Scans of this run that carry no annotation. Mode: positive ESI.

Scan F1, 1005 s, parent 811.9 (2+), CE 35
(737.5,100.0); (680.9,44.5); (736.7,26.2); (680.2,22.5); (1166.5,16.5); (788.8,15.1); (723.3,12.7); (794.1,10.8); (1165.6,10.6); (789.5,9.1); (666.9,8.3); (1164.8,7.1); (1223.6,6.5); (728.7,6.2)

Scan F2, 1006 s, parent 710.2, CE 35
(353.1,100.0); (590.1,13.4); (260.1,10.8); (695.3,5.1); (534.4,4.5); (358.1,4.4); (335.0,3.7); (691.7,3.0)

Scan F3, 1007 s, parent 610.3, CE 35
(449.2,100.0); (398.2,97.6); (448.2,75.2); (397.2,69.2); (578.3,30.9); (195.2,15.5); (366.2,15.2); (437.2,13.4); (436.1,12.2); (365.2,10.4); (369.2,10.3); (236.2,9.3); (577.3,8.3); (368.3,8.1)

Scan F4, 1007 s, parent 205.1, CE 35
(188.1,100.0)

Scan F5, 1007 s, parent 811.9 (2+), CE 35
(737.4,100.0); (680.9,56.7); (789.1,31.9); (736.6,31.7); (680.1,30.5); (738.0,25.6); (723.4,19.4); (1166.5,18.2); (1165.5,15.6); (794.2,14.4); (666.6,14.2); (1067.5,8.5); (1223.6,8.0); (1164.7,7.3)

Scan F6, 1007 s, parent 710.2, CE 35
(353.0,100.0); (590.0,8.7); (260.2,6.9); (698.1,4.4); (691.8,4.3); (358.0,4.3); (696.7,3.9)

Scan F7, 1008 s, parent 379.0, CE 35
(311.0,100.0); (310.0,30.2)

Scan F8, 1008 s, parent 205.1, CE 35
(188.1,100.0)

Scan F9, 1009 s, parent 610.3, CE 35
(448.2,100.0); (397.2,86.1); (449.2,72.7); (398.3,69.0); (578.3,25.0); (195.2,16.9); (577.2,14.5); (436.3,13.1); (365.2,11.9); (366.3,10.7); (368.2,10.5); (437.2,8.2); (236.2,8.2); (369.2,6.8)

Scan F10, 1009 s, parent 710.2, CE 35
(353.2,100.0); (590.1,18.1); (260.2,10.0); (358.1,5.9); (687.0,4.0); (691.3,3.5); (696.9,3.5); (335.1,3.0)

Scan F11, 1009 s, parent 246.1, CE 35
(204.1,100.0); (228.1,42.5); (218.2,28.8); (228.9,28.2); (237.2,19.4); (200.1,14.9); (190.3,14.1); (177.1,11.4); (203.4,10.5); (202.3,8.9); (143.1,8.6); (171.2,7.6); (222.6,6.7); (223.2,6.5)

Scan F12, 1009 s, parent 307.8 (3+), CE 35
(411.8,100.0); (425.9,9.9); (298.6,4.6); (397.9,3.7)

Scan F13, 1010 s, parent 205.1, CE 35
(188.1,100.0)

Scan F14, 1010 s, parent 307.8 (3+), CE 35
(411.8,100.0); (425.9,10.4); (298.6,6.0); (397.8,3.2); (347.2,3.0)

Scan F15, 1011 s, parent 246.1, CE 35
(228.0,100.0); (237.1,69.3); (204.1,68.5); (171.1,41.6); (186.2,24.7); (200.1,21.6); (229.1,19.0); (205.0,17.3); (180.2,17.1); (168.1,16.9); (169.9,15.2); (211.0,15.2); (189.4,14.1); (215.1,13.3)

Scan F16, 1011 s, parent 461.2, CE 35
(438.4,100.0); (447.2,74.4); (447.9,35.5); (424.4,34.4); (452.5,24.4); (425.2,24.2); (425.9,14.6); (429.7,11.3); (417.0,7.9); (430.4,3.9)

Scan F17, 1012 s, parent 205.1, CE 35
(188.1,100.0)

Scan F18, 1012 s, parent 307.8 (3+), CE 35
(411.8,100.0); (425.7,8.0); (298.7,4.5); (397.9,3.7)

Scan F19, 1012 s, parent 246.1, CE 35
(204.1,100.0); (228.2,94.6); (200.1,70.8); (218.0,42.7); (171.2,40.9); (202.3,24.3); (229.0,19.6); (144.9,18.1); (214.3,17.4); (216.1,16.6); (205.1,15.6); (142.2,14.7); (120.1,14.5); (148.1,14.2)

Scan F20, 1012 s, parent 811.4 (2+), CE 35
(736.9,100.0); (680.2,41.5); (788.3,14.0); (1165.5,12.8); (666.2,11.9); (681.0,10.6); (722.8,10.1); (793.6,8.1); (1164.5,7.3); (788.9,6.5); (1222.5,6.3); (1065.6,5.4); (728.2,5.0); (1066.6,5.0)

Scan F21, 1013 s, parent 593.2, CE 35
(205.2,100.0); (188.1,51.1); (381.3,7.3); (574.8,4.6); (548.7,3.7)

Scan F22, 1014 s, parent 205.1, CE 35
(188.1,100.0)

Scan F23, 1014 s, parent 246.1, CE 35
(204.1,100.0); (228.2,56.8); (218.2,51.9); (200.2,45.8); (210.0,36.2); (237.7,32.6); (171.2,32.0); (180.2,30.6); (185.9,19.3); (231.6,18.9); (205.2,17.2); (176.5,16.5); (229.2,14.1); (151.3,13.4)

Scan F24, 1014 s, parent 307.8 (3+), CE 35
(411.8,100.0); (425.7,7.7); (298.7,5.9); (292.1,3.1); (397.7,3.0)

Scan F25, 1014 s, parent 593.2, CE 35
(205.1,100.0); (188.1,46.0)

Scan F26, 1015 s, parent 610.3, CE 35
(449.3,100.0); (398.2,92.3); (397.2,50.8); (448.2,46.9); (578.2,37.2); (195.1,13.9); (369.2,11.5); (437.3,10.1); (366.2,9.5); (436.2,9.2); (368.2,5.5); (236.2,5.1); (365.2,5.0); (592.4,4.8)

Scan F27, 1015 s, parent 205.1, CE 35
(188.1,100.0)

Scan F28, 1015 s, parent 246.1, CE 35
(203.9,100.0); (228.1,98.1); (200.2,69.7); (218.2,67.9); (171.1,59.6); (210.3,36.1); (229.1,30.4); (237.0,24.6); (187.3,20.9); (211.3,19.9); (121.3,19.3); (189.0,17.8); (186.2,16.0); (180.3,14.1)

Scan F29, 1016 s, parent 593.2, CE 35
(205.2,100.0); (188.1,45.0)

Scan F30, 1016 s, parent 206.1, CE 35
(189.2,100.0); (188.3,11.8)

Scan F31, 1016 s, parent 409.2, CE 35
(205.2,100.0); (188.1,42.1); (146.2,5.3); (391.2,3.8)

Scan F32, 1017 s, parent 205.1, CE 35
(188.2,100.0)

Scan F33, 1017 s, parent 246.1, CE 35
(228.2,100.0); (204.0,95.9); (200.2,36.1); (218.1,31.5); (171.2,25.0); (120.3,22.2); (205.1,19.9); (152.8,19.0); (177.2,15.5); (237.7,14.8); (210.9,13.6); (180.1,13.4); (182.2,12.7); (202.2,11.0)

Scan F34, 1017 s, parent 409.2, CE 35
(205.1,100.0); (188.1,35.5); (146.1,5.2)

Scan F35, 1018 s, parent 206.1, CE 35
(189.1,100.0); (188.3,13.4)

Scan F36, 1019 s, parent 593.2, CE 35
(205.1,100.0); (188.1,46.0); (546.0,3.0)

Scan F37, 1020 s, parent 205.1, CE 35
(188.1,100.0)

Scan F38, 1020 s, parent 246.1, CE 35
(204.1,100.0); (228.0,91.9); (171.0,43.3); (218.2,42.0); (200.1,35.0); (215.4,31.2); (205.0,28.8); (202.2,28.4); (229.2,21.9); (177.0,15.6); (213.5,13.7); (148.2,11.0); (211.1,10.9); (161.0,10.6)

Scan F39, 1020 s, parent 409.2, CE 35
(205.1,100.0); (188.2,36.5); (146.1,3.9)

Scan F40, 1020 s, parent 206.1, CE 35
(189.2,100.0); (188.2,9.9)

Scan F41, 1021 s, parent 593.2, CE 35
(205.2,100.0); (188.1,53.0)

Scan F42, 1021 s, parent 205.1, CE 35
(188.1,100.0)

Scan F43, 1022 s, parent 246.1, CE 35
(228.1,100.0); (204.1,42.1); (237.4,31.8); (229.0,18.3); (200.1,14.1); (214.1,11.8); (205.1,11.4); (216.4,8.8); (226.0,8.1); (223.0,7.8); (171.0,7.8); (170.1,7.2); (201.3,7.2); (207.8,7.0)

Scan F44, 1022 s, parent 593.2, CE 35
(205.2,100.0); (188.1,59.6); (381.3,3.1)

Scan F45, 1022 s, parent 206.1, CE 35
(189.2,100.0); (188.2,17.1)

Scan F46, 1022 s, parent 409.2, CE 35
(205.2,100.0); (188.1,40.3); (338.4,9.6); (390.8,9.6); (287.4,8.5); (317.7,7.2); (392.0,7.1); (392.9,5.8); (329.7,5.7); (395.0,4.4); (376.1,4.4); (320.2,3.9); (146.2,3.5); (217.1,3.3)

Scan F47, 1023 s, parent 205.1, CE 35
(188.1,100.0)

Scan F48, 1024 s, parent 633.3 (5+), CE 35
(746.5,100.0); (717.8,67.2); (597.4,61.5); (623.0,18.6); (593.9,17.7); (713.6,16.2); (606.8,12.9); (620.8,12.3); (741.9,12.2); (745.0,12.0); (619.4,9.2); (720.6,8.2); (748.9,8.2); (611.1,8.0)

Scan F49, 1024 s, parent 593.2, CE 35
(205.2,100.0); (188.2,37.9); (381.3,5.8); (550.3,5.6); (575.4,3.1)

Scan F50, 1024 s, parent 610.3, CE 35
(449.2,100.0); (398.2,98.5); (448.2,88.6); (397.2,71.1); (578.3,35.5); (195.1,16.9); (577.3,15.0); (437.2,12.6); (366.2,11.5); (436.2,10.7); (236.2,10.6); (368.2,10.6); (369.2,9.6); (365.3,8.4)

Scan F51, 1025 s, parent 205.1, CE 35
(188.1,100.0)

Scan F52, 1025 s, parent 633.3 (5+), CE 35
(746.6,100.0); (717.9,63.9); (597.5,51.6); (621.1,22.5); (713.5,17.3); (614.5,15.2); (745.6,12.1); (623.0,11.5); (763.1,10.8); (594.1,10.6); (730.7,10.1); (596.3,9.7); (742.2,9.4); (611.0,9.1)

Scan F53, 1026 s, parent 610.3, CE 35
(398.3,100.0); (449.2,99.7); (448.2,73.9); (397.2,67.6); (578.3,34.1); (195.2,15.3); (366.3,13.4); (437.2,12.8); (436.3,12.8); (365.2,10.7); (236.2,9.8); (369.3,9.1); (577.4,8.3); (368.1,7.3)

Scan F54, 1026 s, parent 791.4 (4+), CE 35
(758.5,100.0); (974.1,68.4); (746.1,64.0); (956.8,56.7); (763.2,52.6); (614.5,49.4); (775.8,43.5); (754.3,39.3); (741.9,35.7); (778.9,35.6); (950.9,31.2); (726.3,29.8); (730.3,29.3); (989.2,23.9)

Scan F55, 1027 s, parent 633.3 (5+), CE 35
(717.9,100.0); (746.5,96.3); (597.4,86.4); (621.3,36.0); (593.9,25.7); (747.2,24.1); (742.1,20.6); (607.0,18.9); (737.9,14.4); (748.9,14.3); (610.8,13.0); (713.3,12.9); (730.9,11.1); (720.7,10.9)

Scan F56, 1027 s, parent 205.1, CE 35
(188.1,100.0)

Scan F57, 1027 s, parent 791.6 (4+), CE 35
(758.4,100.0); (973.9,91.0); (746.3,90.5); (956.9,52.1); (776.0,52.1); (730.5,50.5); (754.2,45.3); (771.6,41.6); (742.1,39.8); (762.6,37.9); (967.9,35.4); (726.5,33.7); (718.4,32.6); (614.6,30.3)

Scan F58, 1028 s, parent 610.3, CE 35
(398.2,100.0); (449.2,87.9); (448.2,66.0); (397.2,59.1); (578.2,39.0); (195.1,17.4); (366.2,14.1); (437.2,10.3); (369.3,8.6); (436.2,8.5); (236.1,8.4); (365.2,7.7); (368.4,6.7); (196.2,6.1)

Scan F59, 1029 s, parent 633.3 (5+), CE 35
(746.5,100.0); (717.9,93.1); (597.3,59.2); (621.0,24.6); (607.2,15.4); (763.0,13.8); (745.2,13.6); (720.6,11.7); (610.8,11.6); (742.0,11.5); (713.8,10.5); (614.5,10.1); (617.7,9.4); (749.3,7.4)

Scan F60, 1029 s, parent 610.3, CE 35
(449.2,100.0); (398.2,87.3); (448.2,52.6); (397.2,51.1); (578.3,32.0); (195.1,16.7); (366.2,11.5); (437.2,11.5); (369.2,10.0); (365.2,9.8); (368.1,7.6); (236.3,7.4); (577.3,7.2); (196.1,6.3)

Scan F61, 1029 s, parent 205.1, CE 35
(188.1,100.0)

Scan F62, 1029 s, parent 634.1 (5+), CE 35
(746.6,100.0); (718.1,75.8); (597.6,48.2); (621.1,18.5); (745.5,15.5); (610.9,13.1); (593.9,12.0); (713.5,10.0); (720.8,8.2); (623.2,8.2); (596.5,7.8); (603.5,7.7); (765.4,7.5); (599.8,6.9)

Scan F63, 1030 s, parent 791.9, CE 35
(746.5,100.0); (758.5,86.4); (763.0,64.6); (754.1,52.4); (730.8,49.8); (778.6,43.6); (776.2,41.5); (740.9,29.9); (742.1,29.7); (773.7,28.5); (718.4,27.5); (763.8,26.6); (713.4,23.9); (780.7,23.3)

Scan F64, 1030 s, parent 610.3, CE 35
(449.3,100.0); (398.2,92.7); (448.2,56.4); (397.2,52.1); (578.4,39.7); (195.1,17.9); (366.2,12.0); (369.2,10.1); (436.2,9.4); (437.2,8.1); (368.2,7.4); (236.2,6.6); (365.2,6.4); (577.3,5.8)

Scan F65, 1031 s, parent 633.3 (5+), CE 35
(746.5,100.0); (717.9,81.1); (597.3,63.1); (621.1,29.0); (610.8,18.2); (749.2,13.2); (745.4,12.9); (769.8,12.8); (594.0,10.7); (603.3,9.9); (713.4,9.9); (742.3,9.5); (614.6,9.4); (606.8,9.3)

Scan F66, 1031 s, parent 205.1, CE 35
(188.1,100.0)

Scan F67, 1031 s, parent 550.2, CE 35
(532.1,100.0); (417.2,52.9); (338.7,43.0); (320.3,32.5); (514.4,30.5); (177.0,26.0); (460.3,23.5); (453.1,21.8); (515.1,20.5); (489.3,19.2); (482.3,17.1); (302.4,16.1); (533.1,15.1); (462.0,13.4)

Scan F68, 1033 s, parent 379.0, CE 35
(310.9,100.0); (310.1,43.0)

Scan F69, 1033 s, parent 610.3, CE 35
(398.2,100.0); (449.2,94.2); (448.3,58.4); (397.2,51.4); (578.3,36.1); (366.3,15.1); (195.1,14.8); (437.0,12.1); (436.2,8.9); (369.2,8.5); (365.2,6.4); (236.1,6.4); (196.2,5.6); (368.3,5.1)

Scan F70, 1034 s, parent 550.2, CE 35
(417.2,100.0); (320.2,60.8); (532.4,56.9); (534.8,55.8); (302.3,43.1); (470.1,42.8); (514.5,40.5); (513.2,31.6); (533.3,31.5); (398.8,29.4); (468.9,28.6); (177.2,27.6); (338.9,26.6); (321.0,24.4)

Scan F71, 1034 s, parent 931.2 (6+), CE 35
(1083.9,100.0); (1094.4,60.0); (907.5,47.2); (1311.9,43.1); (1242.1,38.9); (1311.1,34.9); (912.2,32.4); (1090.7,25.4); (1068.7,24.0); (1054.6,23.8); (1109.0,23.5); (1318.0,18.8); (1478.4,16.4); (909.1,15.6)

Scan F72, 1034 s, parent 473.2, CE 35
(455.1,100.0); (229.2,93.3); (358.1,48.7); (411.2,47.3); (393.0,39.3); (289.2,35.5); (207.2,30.1); (429.1,28.3); (464.3,21.0); (225.1,19.3); (456.0,18.1); (458.1,15.7); (438.0,12.4); (245.2,10.8)

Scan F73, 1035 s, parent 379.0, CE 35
(311.0,100.0); (310.0,29.6)

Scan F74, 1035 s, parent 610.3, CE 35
(449.2,100.0); (398.2,91.1); (448.2,81.4); (397.2,71.3); (578.3,35.1); (195.2,17.3); (366.3,14.3); (437.2,11.9); (368.2,11.7); (436.2,10.6); (365.2,9.9); (577.2,9.7); (369.3,9.6); (236.2,8.6)

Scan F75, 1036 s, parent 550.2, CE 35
(532.2,100.0); (514.2,64.0); (530.2,46.8); (527.4,43.5); (531.3,40.2); (399.1,31.8); (484.7,30.9); (417.3,30.4); (452.8,29.6); (159.1,28.3); (320.1,26.7); (303.1,25.7); (491.1,21.4); (541.3,20.8)

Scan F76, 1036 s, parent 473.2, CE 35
(229.2,100.0); (455.0,53.7); (429.2,33.0); (411.2,31.9); (358.2,30.5); (393.1,29.2); (207.3,16.3); (289.2,16.2); (245.1,12.1); (385.3,11.2); (434.7,9.5); (464.0,9.4); (326.1,8.3); (440.6,7.3)

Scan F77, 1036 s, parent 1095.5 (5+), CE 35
(1340.4,100.0); (1427.3,88.8); (1426.5,49.7); (1339.8,38.1); (1069.0,30.4); (1335.6,29.6); (1072.3,24.4); (1331.6,24.0); (1460.5,22.9); (1066.7,21.3); (1308.0,20.8); (1420.7,20.6); (1459.8,17.5); (1293.2,13.0)

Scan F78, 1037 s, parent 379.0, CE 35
(311.0,100.0); (310.0,32.2)

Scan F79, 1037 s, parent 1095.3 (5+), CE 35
(1340.4,100.0); (1427.2,52.8); (1335.9,24.8); (1460.1,15.1); (598.2,14.5); (1322.5,12.4); (1293.6,10.1); (1333.1,9.0); (1421.1,8.9); (1428.1,8.5); (1426.4,7.4); (1066.9,6.8); (1063.5,6.6); (798.1,6.1)

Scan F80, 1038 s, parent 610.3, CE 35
(449.2,100.0); (398.2,82.6); (448.2,55.2); (397.3,48.1); (578.2,27.9); (195.2,15.0); (366.2,10.4); (365.2,9.9); (436.2,9.9); (437.2,9.0); (368.2,8.5); (236.2,6.7); (196.2,5.7); (369.2,5.1)

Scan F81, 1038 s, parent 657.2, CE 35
(333.1,100.0); (495.0,47.7); (460.2,15.6); (461.3,4.8); (441.1,4.6)

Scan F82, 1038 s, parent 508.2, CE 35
(491.9,100.0); (461.9,81.8); (490.2,77.1); (493.3,62.2); (317.0,60.7); (426.9,59.0); (455.0,56.4); (447.7,45.8); (277.2,43.0); (403.0,41.4); (438.9,40.4); (262.1,33.2); (347.0,30.8); (411.1,27.3)

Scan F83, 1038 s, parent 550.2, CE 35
(535.5,100.0); (462.2,59.3); (532.4,56.9); (475.2,52.6); (388.2,44.0); (509.1,38.9); (371.2,38.6); (485.9,37.3); (466.9,35.0); (468.8,33.5); (488.4,33.4); (452.4,29.6); (308.3,29.3); (514.4,29.0)

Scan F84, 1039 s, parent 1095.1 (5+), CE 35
(1340.2,100.0); (1427.1,51.6); (1335.6,19.3); (1304.6,15.7); (1426.4,14.0); (1322.5,12.7); (1460.1,11.8); (1068.7,8.5); (1420.9,8.3); (1063.3,7.3); (1308.4,6.9); (1336.4,6.8); (1331.4,6.2); (1072.4,6.0)

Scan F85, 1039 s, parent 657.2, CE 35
(333.1,100.0); (495.0,49.3); (460.1,7.2); (441.2,4.8)

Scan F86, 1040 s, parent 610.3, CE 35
(449.2,100.0); (398.2,97.0); (448.2,84.1); (397.2,75.1); (578.3,38.4); (195.2,23.3); (437.2,13.4); (365.2,13.1); (366.2,12.6); (436.1,12.1); (369.3,9.4); (577.3,9.1); (236.2,8.9); (368.3,8.5)

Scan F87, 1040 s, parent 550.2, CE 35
(531.0,100.0); (509.3,70.3); (532.2,67.3); (500.7,56.0); (419.3,55.6); (485.9,51.6); (388.2,49.9); (488.2,46.6); (456.0,41.9); (289.7,30.8); (481.4,30.4); (529.0,27.6); (476.4,26.2); (447.2,25.4)

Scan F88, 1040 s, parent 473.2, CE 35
(229.2,100.0); (245.1,13.6); (326.2,11.7); (455.1,10.3); (358.2,8.4); (427.1,3.7); (393.1,3.5); (217.2,3.3)

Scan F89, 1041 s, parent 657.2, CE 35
(333.1,100.0); (495.0,48.5); (441.1,5.2); (460.2,3.7)

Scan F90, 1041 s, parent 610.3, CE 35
(449.2,100.0); (398.3,88.0); (397.2,75.6); (448.2,64.4); (578.3,31.0); (195.1,16.2); (366.1,14.2); (437.2,10.8); (365.2,9.8); (369.2,9.4); (436.2,9.4); (368.4,8.1); (577.4,7.5); (196.2,5.4)

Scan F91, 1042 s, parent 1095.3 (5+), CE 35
(1340.2,100.0); (1426.8,56.6); (1427.7,27.7); (1460.2,16.5); (1336.0,13.8); (1322.3,12.0); (1067.2,10.4); (1293.8,9.6); (598.0,9.3); (1304.6,8.9); (1076.1,8.5); (1292.8,7.7); (1318.2,7.6); (1290.5,7.1)

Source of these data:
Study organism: Spinacia oleracea
MS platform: LTQ-FT (Thermo Fisher Scientific)
Sample: cultivar: Wasesaradaakari; organism: Spinacia oleracea; tissue: leaf
Dataset: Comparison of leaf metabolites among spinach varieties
